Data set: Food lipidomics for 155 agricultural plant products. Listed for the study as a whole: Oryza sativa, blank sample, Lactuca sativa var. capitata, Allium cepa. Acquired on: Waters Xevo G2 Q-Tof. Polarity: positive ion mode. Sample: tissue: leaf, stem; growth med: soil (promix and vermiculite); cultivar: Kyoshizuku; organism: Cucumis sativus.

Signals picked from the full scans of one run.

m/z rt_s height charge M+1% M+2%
139.122 657 6.7e2 - - -
167.033 657 4.6e2 - - -
137.105 657 3.9e2 - - -
1045.949 657 1.7e3 - - -
956.906 657 1.2e3 - - -
894.550 657 5.8e2 - - -
904.896 657 5.0e2 - - -
968.933 657 8.5e2 1 55 -
917.869 657 6.3e2 - - -
1086.984 658 7.8e2 - - -
427.376 658 5.9e2 - - -
1088.009 658 3.6e2 - - -
927.885 658 1.5e3 - - -
171.152 658 4.3e2 - - -
1043.752 658 4.1e2 - - -
893.544 658 8.7e2 - - -
1045.774 658 7.3e2 - - -
537.438 658 4.1e2 - - -
950.899 658 3.5e2 1 63 -
710.467 658 5.0e2 - - -
892.541 658 3.4e2 - - -
139.115 659 3.8e2 - - -
956.893 659 1.6e3 - - -
149.027 659 6.8e2 - - -
905.893 659 5.0e2 - - -
928.886 659 5.0e2 - - -
995.923 659 9.1e2 - - -
713.470 659 3.6e2 - - -
536.432 659 9.0e2 - - -
537.424 659 6.2e2 - - -
712.498 660 5.4e2 1 43 -
983.911 660 4.6e2 - - -
573.475 660 4.3e2 - - -
997.959 660 5.1e2 - - -
968.915 660 4.7e2 1 73 -
711.477 660 3.9e2 - - -
170.155 660 3.8e2 - - -
147.932 660 1.2e3 - - -
301.218 660 6.4e2 - - -
149.932 661 1.2e3 - - -
142.123 661 8.3e2 - - -
111.090 661 6.8e2 - - -
207.163 661 5.3e2 - - -
982.931 661 5.2e2 - - -
450.360 661 4.5e2 - - -
688.490 661 1.1e3 - - -
171.147 661 7.2e2 - - -
914.859 661 5.4e2 - - -
915.885 661 4.6e2 - - -
980.905 661 9.9e2 - - -
149.022 661 1.1e3 - - -
894.538 661 5.3e2 1 44 -
427.370 661 4.5e2 - - -
712.488 662 9.1e2 - - -
392.285 662 5.2e2 - - -
983.925 662 4.8e2 - - -
142.126 662 4.0e2 - - -
125.112 662 5.0e2 - - -
199.172 662 4.9e2 - - -
536.423 663 1.1e3 - - -
872.572 663 4.7e2 - - -
713.493 663 3.5e2 - - -
139.126 663 6.2e2 - - -
147.936 663 5.9e2 - - -
536.442 663 5.8e2 - - -
338.335 663 3.6e2 - - -
139.122 663 5.7e2 - - -
954.889 664 1.1e3 - - -
710.467 664 7.1e2 - - -
156.141 664 4.0e2 - - -
671.462 664 5.6e2 - - -
114.094 665 6.1e2 - - -
137.106 665 3.4e2 - - -
536.434 665 7.8e2 - - -
693.432 665 5.2e2 - - -
170.130 666 1.7e3 1 19 -
188.959 666 1.1e3 - - -
301.217 666 4.6e2 - - -
757.550 666 3.4e2 - - -
712.478 666 6.4e2 - - -
710.483 666 3.5e2 - - -
199.168 667 3.9e2 - - -
142.121 667 5.4e2 - - -
156.140 667 3.6e2 - - -
871.569 667 8.7e2 - - -
125.108 667 7.5e2 - - -
301.208 667 5.2e2 - - -
149.021 668 7.1e2 - - -
171.149 668 4.4e2 - - -
170.120 668 6.5e2 - - -
188.963 668 6.6e2 - - -
151.120 668 5.2e2 - - -
167.037 668 4.8e2 - - -
714.508 668 4.4e2 1 73 -
158.152 668 3.6e2 - - -
872.571 668 5.1e2 - - -
338.342 669 3.7e2 - - -
690.502 670 9.6e2 1 20 -
155.117 670 6.1e2 - - -
693.434 670 5.1e2 - - -
711.464 670 3.5e2 - - -
688.488 670 1.0e3 - - -
167.033 670 3.5e2 - - -
994.924 671 1.1e3 - - -
710.454 671 3.5e2 1 45 -
710.474 671 7.5e2 - - -
715.427 671 3.7e2 - - -
450.359 671 3.5e2 - - -
892.540 671 4.4e2 - - -
717.431 671 3.4e2 - - -
712.481 671 7.6e2 - - -
689.500 671 6.1e2 - - -
716.511 671 5.1e2 - - -
171.149 671 4.6e2 - - -
139.127 672 4.8e2 - - -
167.036 672 4.5e2 - - -
871.572 672 1.2e3 - - -
995.935 672 8.4e2 - - -
155.119 672 6.4e2 - - -
149.024 672 8.6e2 - - -
894.542 672 6.5e2 - - -
219.178 672 6.5e2 - - -
199.171 672 4.0e2 - - -
693.447 672 3.7e2 - - -
695.460 672 3.7e2 - - -
392.292 672 3.6e2 - - -
996.929 673 9.7e2 - - -
279.157 673 5.7e2 - - -
573.478 673 3.5e2 - - -
712.492 673 6.6e2 - - -
942.898 674 1.4e3 - - -
714.499 674 7.6e2 - - -
207.161 674 6.2e2 - - -
170.121 674 6.1e2 - - -
984.971 674 6.1e2 - - -
151.125 674 5.3e2 - - -
981.934 674 1.6e3 - - -
945.838 674 4.5e2 - - -
537.427 674 4.3e2 - - -
149.929 674 1.1e3 - - -
427.380 674 6.8e2 - - -
129.104 675 6.1e2 - - -
170.134 675 9.1e2 - - -
969.927 675 5.4e2 1 48 -
142.124 675 5.1e2 - - -
1057.003 675 4.6e2 - - -
158.156 675 4.6e2 - - -
688.488 676 1.2e3 1 36 -
1024.985 676 8.2e2 - - -
171.151 676 4.2e2 - - -
125.109 676 8.8e2 - - -
968.923 676 7.7e2 - - -
301.213 676 3.8e2 - - -
984.944 677 1.5e3 - - -
996.954 677 8.0e2 1 26 -
450.351 677 5.2e2 - - -
199.175 677 4.7e2 - - -
713.495 677 3.8e2 - - -
1023.949 677 9.1e2 - - -
1025.973 677 5.6e2 1 44 -
965.913 677 4.8e2 - - -
305.250 677 3.4e2 - - -
942.882 677 7.5e2 - - -
945.879 677 5.2e2 - - -
279.153 677 4.3e2 - - -
968.947 677 3.8e2 - - -
139.125 678 7.3e2 - - -
1010.936 678 6.5e2 - - -
1023.988 678 5.5e2 - - -
392.281 678 5.0e2 - - -
427.371 678 4.7e2 - - -
756.550 678 3.7e2 - - -
190.958 678 1.3e3 - - -
981.924 678 9.9e2 - - -
894.533 678 6.4e2 1 40 -
934.909 678 5.7e2 - - -
1011.955 678 5.0e2 1 42 -
894.893 678 5.0e2 - - -
1058.002 678 4.9e2 - - -
690.501 678 9.2e2 - - -
785.575 678 4.7e2 - - -
171.137 678 4.3e2 - - -
167.037 678 3.8e2 - - -
714.501 679 7.0e2 1 25 -
536.427 679 5.0e2 - - -
156.138 679 4.4e2 - - -
688.498 679 6.7e2 - - -
409.380 679 8.8e2 - - -
158.152 679 3.8e2 - - -
894.552 679 4.1e2 3 132 -
689.490 680 5.1e2 - - -
872.572 680 4.1e2 - - -
156.137 680 5.3e2 - - -
933.912 680 4.6e2 - - -
710.495 680 6.7e2 - - -
691.509 680 4.1e2 - - -
137.108 681 5.0e2 - - -
537.437 681 4.8e2 - - -
714.488 681 3.9e2 - - -
918.902 681 7.7e2 - - -
